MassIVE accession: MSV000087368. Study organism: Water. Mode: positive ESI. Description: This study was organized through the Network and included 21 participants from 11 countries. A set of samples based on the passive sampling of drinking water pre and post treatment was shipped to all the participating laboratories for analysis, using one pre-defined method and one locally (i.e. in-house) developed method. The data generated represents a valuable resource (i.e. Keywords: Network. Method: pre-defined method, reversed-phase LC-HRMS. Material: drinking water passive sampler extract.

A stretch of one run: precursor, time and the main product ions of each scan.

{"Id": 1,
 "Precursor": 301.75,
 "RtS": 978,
 "mz_array": [135.0401, 135.0434, 161.0937, 161.0884, 164.9238, 91.0550, 164.9184, 57.0681, 164.9148, 164.9310, 135.0532, 57.0660, 212.2337, 107.0474],
 "intensity_array": [1000, 980, 679, 413, 193, 159, 157, 151, 146, 133, 128, 124, 114, 113]}

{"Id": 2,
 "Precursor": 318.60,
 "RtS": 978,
 "mz_array": [135.0417, 161.0955, 161.0919, 161.0991, 314.2869, 314.2819, 98.9831, 312.3289, 136.0469, 77.0380, 312.3239, 136.0436, 98.9873, 315.2831],
 "intensity_array": [1000, 567, 537, 470, 254, 251, 208, 131, 129, 121, 105, 96, 89, 85]}

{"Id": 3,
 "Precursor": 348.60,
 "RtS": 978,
 "mz_array": [210.1081, 333.1446, 333.1523, 192.0964, 98.9845, 164.9184, 98.9817, 203.0526, 119.0863, 326.9601, 344.3550, 164.9256, 337.2388, 333.1599],
 "intensity_array": [1000, 482, 335, 299, 260, 225, 222, 182, 154, 148, 138, 129, 127, 126]}

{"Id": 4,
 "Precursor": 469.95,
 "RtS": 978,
 "mz_array": [440.2332, 164.9202, 459.1775, 443.1984, 306.8553, 455.2992, 448.2753, 340.1840, 186.9117, 441.2441, 441.2618, 455.3232, 460.1797, 441.2913],
 "intensity_array": [1000, 599, 512, 328, 290, 264, 260, 236, 217, 205, 205, 205, 192, 179]}

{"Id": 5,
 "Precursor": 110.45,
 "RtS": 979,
 "mz_array": [58.0640, 62.9273, 77.0380, 59.0728, 80.9732, 93.0442, 55.0533, 79.0520, 65.0371, 67.0529, 51.0219, 93.0469, 64.9251, 92.0233],
 "intensity_array": [1000, 288, 252, 251, 131, 113, 103, 94, 94, 90, 85, 83, 75, 59]}

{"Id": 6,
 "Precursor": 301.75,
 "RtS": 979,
 "mz_array": [135.0434, 135.0385, 161.0955, 164.9256, 164.9184, 135.0515, 91.0483, 161.1026, 57.0692, 212.2337, 95.0865, 186.9097, 91.0509, 67.0506],
 "intensity_array": [1000, 540, 496, 218, 202, 138, 135, 135, 132, 130, 120, 114, 109, 106]}

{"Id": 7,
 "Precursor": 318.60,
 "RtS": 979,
 "mz_array": [135.0417, 314.2819, 161.0937, 312.3239, 98.9831, 215.0221, 315.2831, 313.3294, 251.0441, 77.0355, 136.0452, 154.1187, 312.3635, 152.0587],
 "intensity_array": [1000, 656, 594, 299, 208, 179, 169, 154, 137, 132, 125, 123, 120, 120]}

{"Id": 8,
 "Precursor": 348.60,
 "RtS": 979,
 "mz_array": [210.1101, 210.1060, 333.1445, 333.1368, 333.1496, 164.9166, 98.9803, 203.0525, 192.0964, 327.0768, 203.0485, 164.9220, 330.3269, 98.9845],
 "intensity_array": [1000, 977, 455, 391, 321, 305, 292, 283, 268, 209, 204, 176, 160, 152]}

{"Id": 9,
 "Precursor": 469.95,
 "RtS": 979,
 "mz_array": [440.2361, 459.1804, 164.9148, 443.2131, 441.2293, 340.1840, 149.0171, 180.8942, 451.2195, 461.1709, 448.2693, 306.8479, 322.8204, 455.3201],
 "intensity_array": [1000, 693, 553, 503, 309, 218, 210, 204, 192, 187, 180, 170, 168, 160]}

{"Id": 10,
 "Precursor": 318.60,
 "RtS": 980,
 "mz_array": [135.0417, 314.2868, 161.0973, 312.3239, 98.9831, 312.3685, 315.2906, 153.0662, 154.1205, 215.0283, 186.9097, 136.0452, 233.0359, 152.0622],
 "intensity_array": [1000, 613, 590, 322, 212, 201, 195, 163, 150, 148, 144, 130, 115, 114]}

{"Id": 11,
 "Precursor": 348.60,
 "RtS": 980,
 "mz_array": [210.1081, 327.0768, 333.1420, 98.9817, 333.1471, 333.1368, 203.0505, 164.9184, 164.9238, 203.0545, 192.0983, 164.9148, 330.3397, 333.1548],
 "intensity_array": [1000, 253, 227, 217, 208, 206, 197, 193, 191, 187, 184, 180, 166, 150]}

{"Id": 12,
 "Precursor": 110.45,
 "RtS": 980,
 "mz_array": [58.0640, 62.9284, 59.0728, 59.0706, 77.0380, 55.0533, 77.0343, 65.0371, 80.9719, 93.0443, 80.9694, 64.9251, 67.0529, 91.0523],
 "intensity_array": [1000, 336, 266, 262, 201, 148, 115, 106, 100, 96, 89, 88, 87, 79]}

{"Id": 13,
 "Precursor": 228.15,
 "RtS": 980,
 "mz_array": [93.0673, 57.0671, 55.0543, 57.0692, 91.0536, 77.0368, 79.0520, 91.0510, 55.0502, 58.0672, 119.0802, 91.0563, 105.0669, 67.0518],
 "intensity_array": [1000, 970, 893, 798, 748, 744, 677, 643, 487, 466, 464, 459, 453, 422]}

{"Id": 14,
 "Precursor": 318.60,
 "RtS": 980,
 "mz_array": [314.2845, 135.0401, 161.0938, 312.3264, 98.9831, 152.0571, 313.3295, 186.9117, 215.0242, 315.2807, 251.0464, 312.3562, 153.0749, 315.1885],
 "intensity_array": [1000, 727, 583, 394, 367, 360, 240, 224, 220, 215, 211, 192, 180, 174]}

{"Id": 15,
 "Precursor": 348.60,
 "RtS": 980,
 "mz_array": [210.1061, 210.1020, 192.0945, 98.9817, 192.0984, 164.9148, 333.1472, 203.0546, 330.3321, 327.0744, 164.9220, 327.0820, 203.0486, 211.1084],
 "intensity_array": [1000, 521, 369, 290, 259, 208, 187, 186, 186, 174, 170, 168, 159, 154]}

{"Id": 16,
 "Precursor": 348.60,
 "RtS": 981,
 "mz_array": [210.1102, 192.0984, 327.0769, 98.9845, 203.0486, 165.0465, 327.0820, 164.9166, 164.9202, 165.0428, 98.9817, 164.9238, 211.1105, 333.1447],
 "intensity_array": [1000, 331, 237, 215, 214, 205, 192, 183, 157, 156, 150, 133, 130, 120]}

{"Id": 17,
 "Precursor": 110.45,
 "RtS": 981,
 "mz_array": [58.0640, 62.9284, 59.0717, 77.0368, 55.0523, 93.0429, 80.9720, 65.0371, 67.0518, 93.0457, 79.0558, 64.9262, 79.0508, 66.0327],
 "intensity_array": [1000, 314, 250, 124, 105, 91, 90, 87, 74, 69, 65, 60, 52, 50]}

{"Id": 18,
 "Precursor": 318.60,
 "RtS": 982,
 "mz_array": [314.2797, 135.0402, 153.0663, 161.0938, 312.3241, 315.2809, 315.2909, 312.3589, 215.0243, 180.8925, 152.0589, 251.0466, 186.9118, 98.9804],
 "intensity_array": [1000, 345, 226, 211, 208, 203, 195, 185, 169, 165, 153, 151, 141, 138]}

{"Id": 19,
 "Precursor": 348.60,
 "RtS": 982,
 "mz_array": [210.1103, 210.1144, 98.9818, 192.0985, 164.9185, 165.0484, 327.0796, 211.1106, 327.0746, 203.0467, 203.0507, 310.3475, 186.9099, 164.9221],
 "intensity_array": [1000, 677, 272, 272, 213, 206, 182, 171, 157, 156, 154, 148, 135, 134]}

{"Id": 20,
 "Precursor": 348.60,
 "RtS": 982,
 "mz_array": [210.1103, 192.1024, 164.9185, 165.0465, 211.1126, 98.9832, 326.9679, 310.3475, 330.3348, 327.0771, 203.0547, 333.1423, 335.1849, 328.0782],
 "intensity_array": [1000, 263, 219, 202, 165, 162, 159, 157, 145, 145, 134, 114, 112, 106]}

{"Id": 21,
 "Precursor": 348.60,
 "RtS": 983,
 "mz_array": [210.1082, 164.9203, 192.1004, 165.0483, 98.9817, 330.3296, 326.9678, 310.3400, 203.0566, 335.1771, 203.0466, 211.1064, 333.1472, 327.0719],
 "intensity_array": [1000, 273, 269, 247, 208, 166, 159, 143, 128, 127, 119, 118, 117, 106]}

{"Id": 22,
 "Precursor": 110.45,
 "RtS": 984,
 "mz_array": [58.0640, 62.9273, 59.0717, 77.0368, 93.0429, 55.0523, 80.9719, 64.9262, 65.0383, 80.9745, 67.0529, 59.0674, 79.0520, 91.0537],
 "intensity_array": [1000, 308, 280, 124, 116, 113, 96, 90, 88, 86, 85, 72, 71, 64]}

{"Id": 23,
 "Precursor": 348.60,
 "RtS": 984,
 "mz_array": [210.1102, 165.0447, 192.1004, 98.9831, 192.0945, 203.0506, 211.1085, 327.0770, 192.1042, 310.3523, 164.9149, 164.9185, 164.9221, 310.3424],
 "intensity_array": [1000, 301, 263, 233, 214, 193, 186, 160, 151, 147, 143, 139, 125, 119]}

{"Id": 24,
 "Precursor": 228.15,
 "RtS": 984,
 "mz_array": [57.0703, 55.0533, 57.0682, 77.0356, 93.0687, 77.0380, 91.0523, 79.0545, 95.0838, 105.0669, 83.0492, 119.0496, 81.0667, 105.0698],
 "intensity_array": [1000, 871, 835, 813, 811, 789, 756, 589, 576, 515, 503, 497, 487, 471]}

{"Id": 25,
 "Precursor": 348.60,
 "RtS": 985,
 "mz_array": [210.1102, 210.1123, 192.1004, 98.9818, 327.0745, 192.0945, 165.0447, 327.0796, 164.9185, 98.9873, 330.3373, 203.0486, 330.3297, 310.3450],
 "intensity_array": [1000, 1000, 439, 380, 361, 283, 244, 241, 191, 182, 176, 172, 163, 158]}

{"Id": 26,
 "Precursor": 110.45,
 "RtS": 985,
 "mz_array": [58.0640, 62.9273, 59.0717, 80.9707, 93.0443, 55.0544, 55.0523, 77.0368, 93.0416, 65.0371, 79.0520, 91.0523, 67.0518, 64.9262],
 "intensity_array": [1000, 289, 250, 124, 114, 108, 105, 93, 92, 82, 79, 75, 72, 69]}

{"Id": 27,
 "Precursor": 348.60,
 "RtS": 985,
 "mz_array": [210.1082, 192.0984, 164.9203, 210.1184, 203.0527, 165.0429, 165.0483, 327.0745, 326.9679, 192.1023, 211.1126, 98.9832, 203.0486, 331.2130],
 "intensity_array": [1000, 186, 157, 148, 139, 112, 110, 105, 104, 98, 97, 97, 92, 91]}

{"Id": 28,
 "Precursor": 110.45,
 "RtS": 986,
 "mz_array": [58.0641, 62.9285, 59.0718, 55.0534, 80.9708, 79.0521, 67.0519, 77.0356, 65.0372, 93.0430, 77.0393, 64.9252, 91.0524, 93.0403],
 "intensity_array": [1000, 308, 253, 169, 108, 97, 91, 89, 85, 84, 82, 81, 80, 69]}

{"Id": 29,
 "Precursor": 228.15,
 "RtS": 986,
 "mz_array": [93.0701, 93.0674, 55.0523, 77.0356, 91.0511, 77.0381, 91.0538, 79.0533, 57.0682, 81.0680, 111.0420, 57.0661, 215.1254, 121.0616],
 "intensity_array": [1000, 964, 873, 852, 835, 819, 760, 638, 610, 573, 557, 532, 481, 467]}

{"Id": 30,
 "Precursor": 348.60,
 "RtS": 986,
 "mz_array": [210.1084, 210.1186, 192.0928, 164.9240, 164.9186, 203.0528, 327.0849, 327.0773, 192.0967, 192.1025, 186.9119, 330.3376, 70.0621, 211.1128],
 "intensity_array": [1000, 278, 219, 185, 166, 161, 155, 150, 149, 142, 121, 117, 115, 114]}

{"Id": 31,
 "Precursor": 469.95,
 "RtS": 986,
 "mz_array": [164.9186, 459.1781, 443.2049, 180.8907, 441.3008, 461.1747, 441.2889, 448.2759, 460.1804, 186.9100, 451.2203, 449.2811, 441.7934, 306.8484],
 "intensity_array": [1000, 724, 498, 350, 296, 211, 200, 196, 196, 193, 184, 183, 172, 155]}

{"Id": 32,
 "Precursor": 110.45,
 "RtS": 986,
 "mz_array": [58.0641, 62.9273, 59.0707, 55.0523, 80.9720, 93.0430, 65.0383, 77.0369, 67.0530, 79.0521, 64.9263, 91.0524, 64.9240, 103.9519],
 "intensity_array": [1000, 306, 217, 140, 112, 102, 94, 87, 85, 78, 78, 75, 58, 55]}

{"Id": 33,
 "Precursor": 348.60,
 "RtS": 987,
 "mz_array": [210.1084, 192.0967, 98.9846, 98.9818, 192.1025, 203.0508, 192.0928, 327.0748, 164.9204, 164.9168, 330.3351, 211.1066, 164.9258, 330.3402],
 "intensity_array": [1000, 282, 220, 210, 197, 161, 142, 138, 115, 110, 101, 95, 93, 89]}

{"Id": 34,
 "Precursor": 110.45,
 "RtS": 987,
 "mz_array": [58.0640, 62.9273, 59.0728, 80.9732, 93.0429, 55.0533, 64.9251, 65.0371, 67.0518, 79.0533, 77.0356, 93.0456, 79.0508, 65.0394],
 "intensity_array": [1000, 279, 239, 111, 107, 105, 99, 92, 90, 89, 88, 75, 59, 55]}

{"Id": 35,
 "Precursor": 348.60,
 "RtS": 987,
 "mz_array": [210.1082, 210.1122, 98.9817, 192.0965, 164.9185, 98.9845, 327.0897, 98.9776, 327.0744, 203.0506, 330.3322, 164.9257, 211.1105, 164.9221],
 "intensity_array": [1000, 810, 322, 300, 199, 194, 166, 151, 151, 138, 128, 126, 119, 114]}

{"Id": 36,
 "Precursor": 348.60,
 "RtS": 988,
 "mz_array": [210.1102, 210.1163, 192.0984, 164.9185, 203.0526, 98.9817, 164.9221, 211.1085, 164.9149, 330.3449, 211.1166, 336.2497, 203.0466, 327.0770],
 "intensity_array": [1000, 434, 361, 283, 233, 217, 201, 182, 160, 154, 138, 138, 129, 126]}

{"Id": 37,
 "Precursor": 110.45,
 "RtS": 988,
 "mz_array": [58.0639, 59.0717, 62.9272, 93.0455, 55.0522, 80.9731, 93.0428, 77.0355, 79.0532, 77.0379, 65.0370, 67.0517, 64.9261, 91.0522],
 "intensity_array": [1000, 299, 298, 151, 141, 138, 131, 110, 97, 96, 89, 88, 82, 77]}

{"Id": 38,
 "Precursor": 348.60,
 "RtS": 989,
 "mz_array": [210.1100, 210.1059, 210.1161, 98.9844, 98.9802, 164.9183, 192.0982, 203.0504, 192.1040, 326.9649, 164.9147, 164.9291, 327.0741, 331.2101],
 "intensity_array": [1000, 977, 351, 344, 276, 272, 216, 175, 153, 150, 144, 138, 137, 135]}

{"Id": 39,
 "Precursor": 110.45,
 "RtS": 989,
 "mz_array": [58.0639, 62.9272, 59.0717, 59.0738, 55.0532, 93.0428, 93.0455, 80.9706, 77.0367, 67.0517, 65.0370, 64.9250, 67.0540, 79.0532],
 "intensity_array": [1000, 249, 228, 158, 124, 119, 104, 99, 99, 82, 77, 70, 69, 64]}

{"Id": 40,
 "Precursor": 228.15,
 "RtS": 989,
 "mz_array": [93.0685, 77.0367, 55.0522, 93.0658, 91.0536, 79.0532, 57.0713, 91.0509, 83.0465, 105.0653, 81.0679, 105.0682, 121.0629, 57.0681],
 "intensity_array": [1000, 958, 947, 796, 685, 656, 634, 621, 616, 597, 542, 542, 540, 525]}

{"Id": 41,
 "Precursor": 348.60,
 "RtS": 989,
 "mz_array": [210.1079, 98.9830, 164.9183, 327.0766, 192.0963, 192.0904, 192.1001, 211.1143, 211.1103, 203.0524, 164.9255, 211.1062, 330.3420, 327.0715],
 "intensity_array": [1000, 755, 190, 158, 148, 137, 131, 125, 123, 121, 111, 108, 107, 102]}

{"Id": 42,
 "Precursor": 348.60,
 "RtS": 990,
 "mz_array": [210.1081, 210.1142, 192.0945, 203.0546, 98.9803, 192.1003, 210.0959, 164.9256, 164.9166, 332.3277, 330.3346, 203.0486, 327.0768, 335.1770],
 "intensity_array": [1000, 787, 214, 200, 192, 187, 173, 151, 151, 145, 141, 133, 130, 128]}

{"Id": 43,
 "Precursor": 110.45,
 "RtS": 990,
 "mz_array": [58.0640, 62.9273, 59.0717, 55.0533, 93.0429, 67.0529, 80.9719, 79.0520, 77.0368, 65.0360, 64.9262, 65.0394, 64.9239, 91.0523],
 "intensity_array": [1000, 334, 291, 139, 122, 113, 107, 105, 104, 91, 88, 69, 62, 55]}

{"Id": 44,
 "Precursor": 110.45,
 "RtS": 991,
 "mz_array": [58.0640, 62.9284, 59.0717, 55.0533, 93.0429, 65.0371, 80.9719, 79.0532, 67.0529, 77.0355, 64.9262, 77.0392, 93.0456, 91.0550],
 "intensity_array": [1000, 298, 290, 141, 137, 113, 110, 107, 105, 100, 98, 96, 83, 73]}

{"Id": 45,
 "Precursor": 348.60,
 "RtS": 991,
 "mz_array": [210.1101, 98.9831, 192.0984, 164.9202, 119.0802, 327.0819, 165.0482, 203.0506, 119.0832, 211.1104, 203.0546, 210.1223, 164.9238, 165.0518],
 "intensity_array": [1000, 277, 275, 269, 244, 216, 192, 190, 188, 187, 163, 156, 151, 146]}

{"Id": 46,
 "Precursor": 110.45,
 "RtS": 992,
 "mz_array": [58.0640, 62.9273, 59.0717, 55.0533, 80.9732, 93.0415, 65.0382, 77.0380, 59.0685, 91.0523, 64.9262, 67.0529, 79.0507, 79.0532],
 "intensity_array": [1000, 349, 271, 142, 137, 118, 110, 107, 96, 93, 90, 86, 65, 64]}

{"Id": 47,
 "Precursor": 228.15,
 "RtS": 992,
 "mz_array": [93.0686, 77.0368, 91.0536, 57.0671, 57.0692, 55.0533, 79.0532, 91.0510, 107.0460, 95.0837, 79.0557, 77.0343, 91.0563, 58.0629],
 "intensity_array": [1000, 555, 555, 493, 476, 469, 445, 391, 362, 350, 348, 341, 333, 321]}

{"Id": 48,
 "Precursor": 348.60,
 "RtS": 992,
 "mz_array": [210.1081, 327.0769, 119.0817, 119.0863, 165.0482, 192.0964, 210.1223, 164.9202, 98.9831, 192.1003, 203.0506, 164.9292, 326.9651, 165.0536],
 "intensity_array": [1000, 260, 254, 240, 239, 224, 211, 184, 182, 171, 159, 152, 143, 141]}

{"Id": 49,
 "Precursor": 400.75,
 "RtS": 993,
 "mz_array": [283.2645, 283.2598, 164.9200, 283.2740, 284.2648, 283.2504, 372.3478, 284.2719, 164.9290, 57.0659, 164.9128, 327.0764, 372.3397, 399.1851],
 "intensity_array": [1000, 998, 455, 363, 304, 293, 243, 208, 206, 200, 192, 177, 177, 146]}

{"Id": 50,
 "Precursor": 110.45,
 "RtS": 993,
 "mz_array": [58.0639, 62.9272, 59.0716, 55.0532, 80.9718, 77.0367, 91.0535, 65.0381, 93.0441, 67.0517, 79.0519, 67.0540, 64.9261, 62.9316],
 "intensity_array": [1000, 358, 215, 151, 147, 131, 100, 99, 99, 84, 83, 82, 80, 73]}

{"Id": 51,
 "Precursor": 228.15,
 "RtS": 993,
 "mz_array": [55.0522, 93.0671, 77.0367, 57.0691, 55.0543, 91.0549, 91.0522, 79.0544, 58.0639, 93.0726, 69.0691, 105.0681, 215.1227, 81.0704],
 "intensity_array": [1000, 916, 772, 719, 715, 615, 606, 582, 521, 519, 517, 502, 488, 478]}

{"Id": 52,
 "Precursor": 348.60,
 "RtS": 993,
 "mz_array": [210.1078, 119.0831, 210.1160, 98.9816, 165.0426, 192.0961, 165.0480, 192.1000, 119.0907, 164.9200, 203.0483, 203.0543, 332.3247, 211.1102],
 "intensity_array": [1000, 413, 411, 377, 252, 240, 179, 177, 160, 152, 151, 142, 127, 125]}

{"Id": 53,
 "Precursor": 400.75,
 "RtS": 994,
 "mz_array": [283.2622, 284.2648, 164.9164, 284.2601, 284.2554, 164.9236, 284.2767, 399.1739, 327.0790, 399.1795, 369.1232, 109.0977, 180.8902, 385.2267],
 "intensity_array": [1000, 218, 171, 160, 142, 134, 113, 107, 98, 85, 82, 78, 76, 76]}

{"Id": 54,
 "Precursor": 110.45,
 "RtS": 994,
 "mz_array": [58.0640, 62.9284, 59.0717, 80.9719, 55.0533, 93.0443, 77.0368, 67.0529, 65.0371, 79.0533, 91.0537, 64.9262, 79.0557, 103.9532],
 "intensity_array": [1000, 305, 263, 176, 135, 111, 107, 106, 106, 90, 77, 61, 56, 55]}

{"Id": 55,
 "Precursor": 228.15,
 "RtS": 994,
 "mz_array": [93.0686, 57.0681, 77.0380, 57.0703, 55.0533, 91.0537, 79.0520, 67.0518, 215.1251, 105.0697, 58.0661, 81.0680, 133.0978, 95.0824],
 "intensity_array": [1000, 821, 788, 722, 703, 699, 614, 558, 505, 501, 465, 459, 446, 441]}

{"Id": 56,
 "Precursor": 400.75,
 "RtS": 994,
 "mz_array": [283.2626, 284.2605, 284.2653, 284.2700, 164.9184, 164.9130, 284.2771, 164.9293, 399.1717, 327.0719, 186.9117, 395.2687, 180.8943, 180.8886],
 "intensity_array": [1000, 153, 124, 114, 82, 65, 59, 51, 45, 44, 41, 38, 34, 32]}

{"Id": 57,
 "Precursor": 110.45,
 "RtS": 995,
 "mz_array": [58.0640, 62.9284, 59.0717, 80.9732, 55.0523, 93.0429, 77.0368, 80.9707, 91.0537, 65.0371, 79.0533, 91.0510, 67.0518, 64.9240],
 "intensity_array": [1000, 364, 326, 159, 141, 140, 124, 115, 89, 85, 82, 81, 79, 76]}

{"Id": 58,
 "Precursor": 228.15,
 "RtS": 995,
 "mz_array": [93.0686, 77.0368, 93.0713, 55.0533, 91.0523, 57.0692, 79.0533, 105.0669, 111.0449, 155.0683, 79.0508, 105.0697, 107.0823, 81.0680],
 "intensity_array": [1000, 911, 834, 765, 744, 724, 625, 604, 573, 537, 525, 509, 468, 467]}

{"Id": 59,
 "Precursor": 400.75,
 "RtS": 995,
 "mz_array": [283.2603, 283.2650, 284.2676, 164.9184, 164.9148, 164.9257, 327.0744, 186.9117, 284.2511, 57.0681, 285.2697, 399.1717, 385.1777, 372.3430],
 "intensity_array": [1000, 981, 167, 91, 39, 35, 30, 29, 27, 27, 25, 21, 21, 21]}

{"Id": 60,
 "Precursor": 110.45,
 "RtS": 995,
 "mz_array": [58.0640, 62.9284, 59.0728, 80.9719, 55.0522, 93.0429, 77.0355, 67.0529, 65.0371, 79.0532, 91.0509, 91.0536, 64.9262, 64.9239],
 "intensity_array": [1000, 313, 223, 149, 129, 108, 101, 91, 91, 90, 82, 75, 68, 66]}
